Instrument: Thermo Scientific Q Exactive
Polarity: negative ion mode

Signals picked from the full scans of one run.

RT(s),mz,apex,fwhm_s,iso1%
63,118.918,1.4e6,2,-
64,160.936,1.6e6,6,-
66,159.939,4.9e5,6,-
66,99.926,3.4e5,6,-
66,158.939,9.4e5,6,-
66,146.966,6.2e5,6,-
67,116.929,2.2e6,9,-
68,91.022,1.8e6,2,-
68,489.277,1.3e6,4,28
68,387.098,4.5e5,6,-
68,239.060,1.9e7,7,7
68,165.041,1.9e7,6,4
68,473.282,4.7e6,5,32
68,149.010,3.5e6,6,-
68,240.059,2.9e6,7,-
68,166.040,1.7e6,6,5
68,224.028,1.6e6,8,-
68,93.001,9.2e5,3,-
68,698.287,8.2e5,5,37
68,417.597,7.2e5,6,24
68,457.226,5.2e5,3,24
68,445.354,4.5e5,7,-
68,150.009,3.4e5,6,-
69,417.322,1.1e8,6,26
69,695.312,2.2e6,7,45
69,429.195,1.3e6,3,14
69,420.297,8.9e5,6,28
69,225.062,6.9e5,9,-
69,388.156,4.9e5,7,-
70,313.079,1.2e7,7,7
70,393.278,2.1e6,6,26
70,447.064,1.8e6,6,27
70,389.535,1.4e6,6,28
70,389.042,1.3e6,5,-
70,339.200,1.3e6,5,20
70,392.266,8.0e5,5,13
70,437.240,7.6e5,7,21
70,417.592,6.7e5,5,23
70,461.348,6.2e5,6,24
70,433.066,6.1e5,7,21
70,417.046,6.0e5,6,32
70,521.082,4.8e5,5,31
70,415.307,4.5e5,6,30
70,672.138,3.9e5,3,-
70,389.291,2.3e8,6,24
70,695.564,4.3e6,6,42
70,365.246,3.9e6,6,20
70,325.184,3.4e6,5,18
70,314.078,2.3e6,7,-
70,91.022,2.0e6,4,-
70,666.536,1.9e6,5,-
70,371.066,8.3e5,5,25
70,435.269,7.9e5,7,22
70,723.595,7.5e5,6,46
70,413.272,3.5e5,5,-
70,485.283,3.4e5,5,42
71,223.028,1.0e7,8,5
71,667.532,7.8e6,5,40
71,265.148,3.7e6,4,13
71,389.046,1.7e6,6,17
71,375.276,1.2e6,6,23
71,694.568,1.1e6,6,-
71,403.307,1.1e6,7,27
71,491.359,8.7e5,5,27
71,417.050,7.8e5,6,24
71,868.607,4.0e5,4,51
71,250.145,3.8e5,6,-
71,311.169,4.1e6,5,16
71,473.218,3.4e6,5,28
71,463.328,2.9e6,5,25
71,433.317,2.0e6,5,25
71,297.153,1.9e6,5,13
71,840.576,1.8e6,4,50
71,361.260,1.3e6,5,21
71,431.301,1.2e6,5,20
71,359.048,1.1e6,6,19
71,305.216,5.3e5,4,-
71,298.047,5.0e5,7,-
71,864.575,4.7e5,4,56
71,427.287,4.3e5,6,-
71,343.171,4.1e5,7,26
71,390.046,3.8e5,5,-
72,374.245,3.7e6,7,21
72,434.266,3.3e6,7,-
72,373.045,2.9e6,7,19
72,291.200,1.9e6,4,18
72,389.539,1.7e6,6,-
72,403.270,1.1e6,5,21
72,816.576,5.8e5,4,46
72,361.187,5.2e5,7,-
72,233.155,4.2e5,10,-
72,277.184,4.1e6,3,12
72,297.047,2.3e6,7,6
72,315.137,1.3e6,3,15
72,311.296,8.1e5,3,-
72,445.200,4.4e5,4,26
73,283.264,6.5e7,3,20
73,411.068,2.5e7,5,17
73,613.541,5.8e6,3,33
73,327.233,4.0e6,3,22
73,641.573,1.6e6,2,43
73,329.249,1.3e6,3,22
73,365.267,1.1e6,3,25
73,217.976,1.0e6,14,-
73,331.264,7.0e5,3,29
73,220.073,6.6e5,11,-
73,305.249,4.9e5,3,-
73,300.026,4.1e5,10,-
73,307.264,3.6e5,3,-
74,255.233,4.8e7,3,17
74,303.233,7.9e6,3,19
74,279.233,4.4e6,3,16
74,281.249,3.7e6,3,18
74,585.510,2.9e6,2,39
74,299.026,2.3e6,9,-
74,301.217,1.2e6,3,22
74,493.071,1.1e6,4,17
74,337.236,1.1e6,2,-
74,148.028,6.5e5,12,-
74,269.249,5.0e5,2,-
74,299.259,1.1e6,3,19
74,322.185,8.9e5,3,-
74,554.346,8.7e5,3,24
74,582.378,6.2e5,3,36
74,301.015,4.2e5,3,-
74,602.346,4.0e5,3,-
74,241.039,3.7e5,10,-
74,315.254,3.4e5,3,-
74,301.023,3.4e5,7,-
75,297.244,2.0e6,3,21
75,269.212,1.0e6,4,18
75,271.228,8.5e5,4,-
75,282.153,6.0e5,3,19
75,299.202,5.1e5,4,-
75,293.176,2.3e6,5,18
75,225.008,9.1e5,16,-
75,140.963,7.9e5,10,-
75,242.176,7.4e5,8,12
75,242.122,5.1e5,5,-
75,451.214,4.9e5,10,-
75,179.038,3.7e5,7,-
75,213.150,3.4e5,9,-
75,333.156,3.4e5,9,-
76,160.935,8.4e5,9,-
76,244.138,7.3e5,5,-
76,187.098,6.9e5,12,-
76,301.166,4.9e5,15,-
76,171.066,4.0e5,15,-
76,317.161,3.8e5,9,-
76,159.939,3.4e5,9,-
76,217.003,7.1e6,13,6
76,259.119,1.4e6,9,11
76,125.899,7.5e5,12,-
76,215.092,7.3e5,11,-
76,299.006,6.3e5,9,-
76,177.077,6.0e5,9,-
76,143.021,5.7e5,15,-
76,233.103,5.1e5,9,-
76,174.992,5.0e5,9,-
76,273.134,4.8e5,10,-
76,291.145,4.7e5,9,-
76,231.087,4.4e5,10,-
76,127.897,3.9e5,9,-
76,155.874,3.5e5,8,-
76,138.988,3.5e5,10,-
76,147.947,3.4e5,6,-
77,123.902,2.6e6,12,-
77,125.900,1.2e6,12,-
77,474.063,1.1e6,10,20
77,103.040,8.3e5,18,-
77,277.129,6.9e5,10,-
77,234.976,6.3e5,11,-
77,243.124,5.9e5,9,-
77,305.023,4.3e5,8,-
77,245.103,3.8e5,9,-
77,289.129,3.6e5,11,-
77,93.035,3.5e5,16,-
77,146.908,3.5e5,7,-
78,137.025,4.1e5,21,-
78,173.045,3.7e5,9,-
78,83.025,6.0e6,21,-
78,119.035,1.1e6,26,-
78,175.061,4.2e5,9,-
79,141.070,7.9e5,11,-
79,110.976,6.3e5,7,-
79,165.019,4.8e5,13,-
79,92.975,4.0e5,22,-
79,97.066,3.7e5,11,-
79,129.019,3.5e5,14,-
79,145.051,1.3e6,9,-
79,158.939,1.1e6,10,-
79,98.025,4.0e5,18,-
79,161.082,3.5e5,10,-
80,223.020,1.8e6,11,-
80,146.966,8.0e5,7,-
80,143.916,4.6e5,8,-
80,248.998,4.5e5,6,-
80,201.077,4.3e5,12,-
80,203.092,3.8e5,10,-
80,157.051,3.3e5,13,-
80,201.025,2.2e6,18,-
80,105.990,1.2e6,21,-
80,80.917,6.9e5,7,-
80,99.926,6.1e5,9,-
80,78.919,5.8e5,7,-
80,105.017,4.7e5,11,-
81,165.041,2.5e6,5,-
81,172.991,1.8e6,14,-
81,87.009,1.4e6,12,-
81,98.949,1.2e6,13,-
81,159.066,9.5e5,11,8
81,141.071,7.6e5,13,-
81,100.946,3.9e5,11,-
82,140.964,7.0e5,7,-
83,365.246,6.9e6,5,18
83,393.278,5.0e6,6,23
83,427.169,4.2e5,8,28
83,410.222,3.7e5,6,26
84,167.837,9.4e5,3,-
84,134.866,8.5e5,17,-
84,195.811,2.5e7,7,-
84,193.816,1.5e6,6,-
84,198.808,6.3e5,6,-
85,197.808,3.0e7,7,-
85,199.805,1.4e7,7,2
85,153.869,4.0e6,7,-
85,132.868,2.7e6,17,-
85,174.839,1.1e6,5,-
85,172.842,1.1e6,5,-
85,196.811,5.3e5,6,-
86,155.866,2.5e6,7,-
86,136.863,7.4e5,16,-
86,154.869,4.6e5,6,-
86,157.863,4.1e5,7,-
86,96.970,2.0e6,14,-
86,447.044,7.1e5,7,20
87,134.895,1.3e7,7,-
87,160.842,4.9e6,24,2
87,136.892,4.2e6,7,-
87,164.836,1.4e6,23,-
87,167.837,1.2e6,14,-
87,169.834,9.7e5,17,-
87,132.900,7.0e5,6,-
87,164.838,4.0e5,16,-
87,171.832,3.9e5,16,-
87,158.847,3.4e5,22,-
87,116.973,1.7e6,20,-
87,135.895,1.5e6,7,6
87,164.839,1.3e6,18,-
87,138.020,1.2e6,25,-
87,98.967,7.9e5,14,-
87,166.835,5.7e5,16,-
87,192.959,4.5e5,16,-
87,541.074,4.0e5,6,27
88,118.970,6.1e5,19,-
88,166.836,4.0e5,15,-
89,128.999,3.6e5,19,-
92,141.071,3.4e5,4,-
94,165.041,4.4e5,7,-
95,248.023,2.6e6,18,-
109,255.822,5.0e5,15,-
109,182.930,3.4e5,9,11
109,257.819,5.2e5,15,-
113,86.000,3.0e6,36,1
113,182.989,8.2e5,40,3
113,186.104,3.4e5,18,-
114,160.936,4.8e5,14,-
115,311.169,8.7e5,9,19
115,325.184,6.3e5,9,19
115,140.994,4.6e5,4,14
115,297.153,4.3e5,9,-
115,113.061,4.0e5,4,-
115,301.218,3.9e5,4,18
115,208.986,3.5e5,4,-
116,406.168,1.2e7,2,27
116,255.233,7.1e6,3,16
116,293.176,6.8e6,2,19
116,283.264,5.4e6,2,20
116,329.153,2.5e6,2,17
116,241.012,1.1e6,3,-
116,297.244,8.4e5,2,16
116,236.106,8.2e5,2,-
116,299.202,6.9e5,2,-
116,265.075,6.3e5,3,-
116,281.249,6.2e5,2,17
116,221.155,6.2e5,2,-
116,271.228,6.2e5,2,-
116,180.034,5.5e5,2,-
116,365.247,5.4e5,2,19
116,199.170,5.3e5,3,-
116,341.138,4.9e5,2,-
116,269.212,4.9e5,3,-
116,299.127,4.4e5,2,-
116,241.031,4.2e5,2,-
116,840.575,4.0e5,4,49
116,243.009,4.0e5,3,-
116,357.169,3.6e5,2,-
116,241.073,3.5e5,3,-
116,355.153,3.4e5,2,-
116,332.059,1.5e6,2,-
116,514.284,1.1e6,3,27
116,242.176,1.0e6,2,-
116,554.346,6.4e5,3,-
116,259.119,4.5e5,3,-
116,334.056,4.3e5,2,-
116,213.150,4.2e5,2,-
116,530.302,4.0e5,3,-
116,582.378,3.8e5,4,-
116,202.091,3.6e5,2,-
117,83.025,6.5e6,3,4
117,248.998,1.5e6,4,10
117,96.970,9.5e5,17,-
117,167.837,4.9e5,3,-
117,78.919,4.0e5,5,-
117,187.098,3.6e5,3,-
117,215.093,3.5e5,2,-
117,98.967,3.5e5,14,-
118,80.917,4.7e5,5,-
118,169.834,4.3e5,7,-
119,195.811,2.2e6,16,2
119,162.842,5.5e5,16,-
119,164.839,5.2e5,16,-
119,197.808,2.7e6,17,3
124,141.017,1.4e7,21,5
124,123.902,5.8e5,19,-
126,182.930,5.4e5,9,12
126,198.954,4.1e5,40,-
127,217.003,6.9e5,24,-
127,155.911,6.0e5,13,-
127,157.908,4.8e5,12,10
130,174.964,4.2e5,43,7
148,70.946,9.8e5,12,-
149,195.976,8.0e5,12,-
149,87.973,3.9e5,11,-
150,142.973,1.0e6,12,-
150,140.976,9.7e5,12,-
150,72.943,8.2e5,13,-
150,193.979,6.1e5,12,-
150,197.973,4.1e5,12,-
150,144.970,3.4e5,12,-
151,92.928,1.9e6,42,-
152,94.925,1.3e6,42,-
153,128.035,4.7e5,21,-
155,116.973,1.2e6,46,2
156,124.992,7.9e5,7,-
157,164.839,3.8e5,6,-
157,132.013,5.3e5,10,-
158,134.895,5.5e6,4,-
158,182.930,3.4e6,3,12
158,142.999,2.1e6,8,6
158,136.892,1.8e6,4,-
158,226.996,1.6e6,7,6
158,208.986,1.5e6,8,7
158,155.911,1.4e6,5,15
158,96.970,1.1e6,9,-
158,164.836,8.8e5,11,8
158,135.895,6.8e5,4,-
158,226.012,4.2e5,14,8
158,98.967,4.1e5,9,-
158,254.080,4.1e5,5,10
158,173.009,3.6e5,8,-
158,209.949,2.7e6,4,13
158,160.842,2.7e6,11,2
158,153.869,1.1e6,7,-
158,193.816,3.9e5,7,-
159,197.808,8.0e6,7,2
159,155.866,6.9e5,7,-
159,195.811,6.5e6,7,-
159,83.025,4.5e6,177,-
160,201.802,8.2e5,7,-
163,119.947,3.4e5,14,-
165,157.037,3.8e5,9,6
167,126.905,3.8e5,6,-
169,111.020,4.9e5,12,5
170,155.010,5.4e5,9,6
171,132.868,1.4e6,36,-
171,136.863,3.6e5,36,-
172,134.865,8.7e5,25,-
172,103.040,8.4e5,16,-
172,104.021,4.1e5,23,-
172,126.905,4.0e5,5,-
172,217.003,1.1e6,31,6
172,223.020,4.0e5,28,-
173,89.024,4.8e6,14,3
175,105.017,9.0e5,23,-
175,201.026,5.0e5,31,13
177,142.020,1.1e6,36,-
177,156.991,6.4e5,35,5
177,189.040,3.8e5,9,7
178,164.072,7.2e6,8,10
178,203.083,1.1e6,7,12
179,218.103,6.1e6,9,10
179,281.099,5.5e5,7,10
181,254.982,2.1e6,11,6
184,146.966,1.2e6,31,-
184,119.035,6.5e5,35,-
187,160.062,5.9e5,9,6
188,130.051,5.2e5,11,-
189,112.986,1.2e6,177,-
192,237.091,1.2e7,7,9
